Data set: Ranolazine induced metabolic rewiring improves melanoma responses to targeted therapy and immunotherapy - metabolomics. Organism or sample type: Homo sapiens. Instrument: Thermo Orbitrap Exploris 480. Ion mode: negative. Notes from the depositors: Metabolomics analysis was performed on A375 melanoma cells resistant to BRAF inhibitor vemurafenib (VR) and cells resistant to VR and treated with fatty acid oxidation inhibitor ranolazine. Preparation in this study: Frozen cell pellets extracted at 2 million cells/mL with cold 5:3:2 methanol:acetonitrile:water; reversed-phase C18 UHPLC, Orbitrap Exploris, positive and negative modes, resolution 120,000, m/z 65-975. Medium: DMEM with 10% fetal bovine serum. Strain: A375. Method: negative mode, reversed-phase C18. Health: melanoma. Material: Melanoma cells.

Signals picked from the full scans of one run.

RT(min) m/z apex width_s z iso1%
3.65 567.536 1.1e6 2 1 38
3.66 283.264 4.6e7 3 1 20
3.66 365.265 4.2e6 19 - -
3.66 158.939 2.7e6 7 - -
3.66 613.560 2.2e6 3 1 43
3.66 379.252 1.7e6 3 1 20
3.66 341.174 1.2e6 18 - -
3.66 275.054 1.0e6 19 - -
3.66 319.241 8.3e5 2 1 18
3.66 117.929 2.6e6 2 - -
3.67 83.025 3.3e6 1 - -
3.69 83.025 3.6e6 2 - -
3.70 655.385 1.1e6 3 1 43
3.70 631.341 8.6e5 3 1 47
3.70 117.929 2.4e6 2 - -
3.70 136.892 1.7e6 3 - -
3.71 114.934 1.1e6 4 - -
3.71 141.017 1.4e6 2 - -
3.74 221.121 7.1e5 21 - -
3.75 116.929 2.6e7 2 1 0
3.75 83.025 6.7e6 2 1 4
3.75 117.929 3.0e6 3 - -
3.76 114.934 1.3e6 3 - -
3.76 376.297 8.4e5 3 - -
3.77 88.004 2.1e6 2 - -
3.77 761.534 8.6e5 2 1 46
3.77 389.309 1.2e7 8 1 22
3.77 141.017 4.0e6 2 - -
3.77 788.545 4.0e6 2 1 46
3.77 533.406 2.5e6 4 1 28
3.77 786.529 2.1e6 2 1 47
3.77 760.513 1.9e6 2 1 34
3.77 766.539 1.6e6 3 1 52
3.77 722.513 1.3e6 3 1 46
3.77 836.545 1.2e6 2 1 49
3.77 748.528 1.1e6 3 1 41
3.77 365.219 1.1e6 5 1 19
3.77 885.550 9.4e5 2 1 39
3.77 834.529 9.3e5 2 1 69
3.77 810.529 8.9e5 2 1 49
3.77 155.002 8.6e5 4 - -
3.77 305.197 8.1e5 4 1 16
3.78 375.294 4.5e6 3 - -
3.78 519.391 1.6e6 3 1 35
3.78 351.203 7.1e5 3 1 11
3.79 141.017 9.4e6 1 - -
3.79 417.322 1.7e6 4 1 25
3.79 239.078 9.6e5 17 - -
3.79 89.024 7.9e5 7 - -
3.80 127.001 4.6e6 1 1 4
3.80 112.986 9.4e5 5 - -
3.80 223.020 1.9e6 1 1 7
3.80 305.023 1.8e6 1 1 7
3.80 142.020 1.3e6 1 1 18
3.80 291.008 9.1e5 1 - -
3.81 83.025 3.3e6 2 - -
3.82 198.897 1.2e6 1 - -
3.82 83.025 3.2e6 3 - -
3.82 194.906 1.9e6 2 - -
3.82 196.902 8.9e5 1 - -
3.83 116.929 2.8e6 1 - -
3.86 157.123 7.7e5 5 - -
3.86 116.929 2.8e6 1 - -
3.88 116.929 3.1e6 1 - -
3.89 194.906 2.7e6 3 - -
3.90 96.970 7.8e5 17 - -
3.92 83.025 2.2e6 2 - -
3.93 194.906 4.0e6 8 - -
3.93 116.929 3.7e6 6 - -
3.93 134.895 1.5e6 9 - -
3.96 116.929 3.3e6 2 - -
4.01 141.017 1.1e6 1 - -
4.03 194.906 3.2e6 2 - -
4.03 83.025 2.4e6 2 - -
4.04 116.929 3.1e6 5 - -
4.05 83.025 2.1e6 1 - -
4.05 141.017 1.0e6 1 - -
4.07 83.025 2.2e6 2 - -
4.13 141.017 3.0e6 4 - -
4.14 83.025 2.4e6 3 - -
4.15 141.017 3.5e6 6 1 4
4.15 194.906 2.4e6 4 - -
4.15 127.001 9.4e5 9 1 4
4.17 116.929 2.0e6 3 - -
4.21 194.906 2.1e6 17 - -
4.21 116.929 1.9e6 1 - -
4.22 83.025 2.5e6 3 - -
4.24 116.929 1.7e6 2 - -
4.26 83.025 2.7e6 4 - -
4.31 83.025 2.4e6 1 - -
4.40 83.025 2.3e6 2 - -
4.41 83.025 2.5e6 2 - -
4.45 83.025 2.3e6 2 - -
4.46 83.025 2.4e6 1 - -
4.49 194.906 1.1e6 3 - -
4.50 83.025 2.2e6 1 - -
4.51 83.025 2.4e6 1 - -
4.54 194.906 1.2e6 14 - -
4.60 83.025 2.4e6 5 - -
4.64 116.929 1.5e6 2 - -
4.64 83.025 2.2e6 1 - -
4.66 83.025 2.3e6 4 - -
4.70 83.025 2.1e6 2 - -
4.74 83.025 2.2e6 2 - -
4.77 83.025 2.3e6 4 - -
4.81 83.025 2.1e6 2 - -
4.94 83.025 2.2e6 4 - -
4.96 83.025 2.1e6 1 - -
